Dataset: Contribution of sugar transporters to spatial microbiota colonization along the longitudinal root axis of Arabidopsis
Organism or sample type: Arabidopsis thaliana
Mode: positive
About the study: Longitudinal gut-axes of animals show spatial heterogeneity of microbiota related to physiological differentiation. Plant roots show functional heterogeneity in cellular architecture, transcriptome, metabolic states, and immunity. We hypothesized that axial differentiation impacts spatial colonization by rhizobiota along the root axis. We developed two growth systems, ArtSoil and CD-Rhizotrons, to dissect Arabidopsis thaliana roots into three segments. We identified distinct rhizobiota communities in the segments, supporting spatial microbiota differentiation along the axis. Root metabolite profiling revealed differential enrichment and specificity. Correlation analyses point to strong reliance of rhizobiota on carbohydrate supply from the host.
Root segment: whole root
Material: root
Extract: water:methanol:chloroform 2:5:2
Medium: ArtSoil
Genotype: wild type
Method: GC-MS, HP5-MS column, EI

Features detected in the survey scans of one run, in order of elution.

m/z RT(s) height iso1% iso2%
221.074 813 1.7e4 21 -
317.171 813 1.7e4 30 14
103.021 813 1.5e4 - -
201.138 813 8.3e3 17 -
117.041 813 6.8e3 - -
204.107 813 6.7e3 - -
310.116 813 5.5e3 25 -
152.088 813 5.4e3 - -
140.036 813 4.6e3 - -
83.085 813 4.5e3 - -
193.074 813 3.9e3 - -
134.052 813 3.2e3 - -
126.029 813 3.1e3 - -
191.096 813 2.9e3 - -
129.042 814 9.4e3 - -
129.073 814 4.5e3 - -
117.072 814 4.2e3 - -
67.056 814 3.4e3 - -
111.085 814 3.2e3 - -
91.057 814 2.8e3 - -
81.072 814 2.8e3 - -
150.055 814 3.6e3 - -
157.077 814 3.3e3 - -
247.126 814 5.4e3 20 -
220.101 814 3.0e3 - -
356.127 814 3.3e3 - -
172.103 814 4.4e3 - -
367.133 814 2.9e3 29 -
314.108 814 2.7e3 - -
299.082 815 1.9e4 25 13
174.118 815 3.8e3 - -
100.060 815 3.5e3 - -
315.112 815 3.4e3 30 -
188.133 815 3.2e3 - -
130.068 815 3.0e3 - -
276.100 817 1.1e4 23 16
86.009 817 3.6e3 - -
133.041 817 2.7e3 - -
217.093 817 1.2e4 - -
292.144 817 8.6e3 - -
221.093 817 2.7e3 - -
293.148 817 3.0e3 - -
147.179 820 3.8e3 - -
204.107 820 5.3e3 - -
156.089 823 4.1e3 - -
191.098 823 3.5e3 24 -
334.217 823 1.6e4 29 13
244.163 823 8.5e3 - -
258.142 823 4.1e3 - -
186.100 823 3.5e3 19 28
128.093 824 9.1e3 - -
392.188 824 8.4e3 34 15
302.135 824 6.8e3 29 -
172.118 824 5.5e3 - -
100.058 824 3.0e3 - -
133.042 825 3.6e3 - -
372.174 825 3.8e3 36 25
255.130 825 3.4e3 - -
189.085 825 5.3e3 - -
207.040 826 6.7e3 20 13
400.999 826 4.5e3 43 35
341.030 826 1.4e4 29 23
355.083 826 1.4e4 36 -
221.092 826 1.2e4 22 -
281.062 826 6.3e3 - -
267.010 826 2.7e3 - -
299.082 828 5.5e3 20 17
357.127 828 4.6e3 21 -
217.086 828 1.6e4 - -
218.097 828 3.3e3 - -
189.084 831 8.2e3 23 -
218.109 831 6.1e3 - -
129.041 831 2.8e3 - -
219.102 831 2.8e3 - -
334.145 832 4.7e3 - -
292.144 832 9.6e3 - -
117.075 832 8.4e3 - -
345.149 833 2.8e3 39 -
130.075 833 4.9e3 - -
287.058 833 4.8e3 25 -
157.067 833 4.4e3 - -
67.021 833 2.2e4 9 -
301.103 833 1.3e4 22 -
185.065 833 1.1e4 - -
319.165 833 1.0e4 33 20
213.038 833 9.7e3 - -
207.041 833 9.5e3 23 17
437.183 833 8.4e3 37 22
111.013 833 4.9e3 - -
61.013 833 4.2e3 - -
171.020 833 3.8e3 - -
169.043 833 3.5e3 - -
201.067 833 3.4e3 - -
205.061 833 3.1e3 - -
148.178 833 3.0e3 - -
135.028 833 2.7e3 - -
131.040 833 2.5e4 16 -
129.077 833 2.4e4 - -
133.050 833 2.3e4 - -
285.072 833 2.2e4 20 -
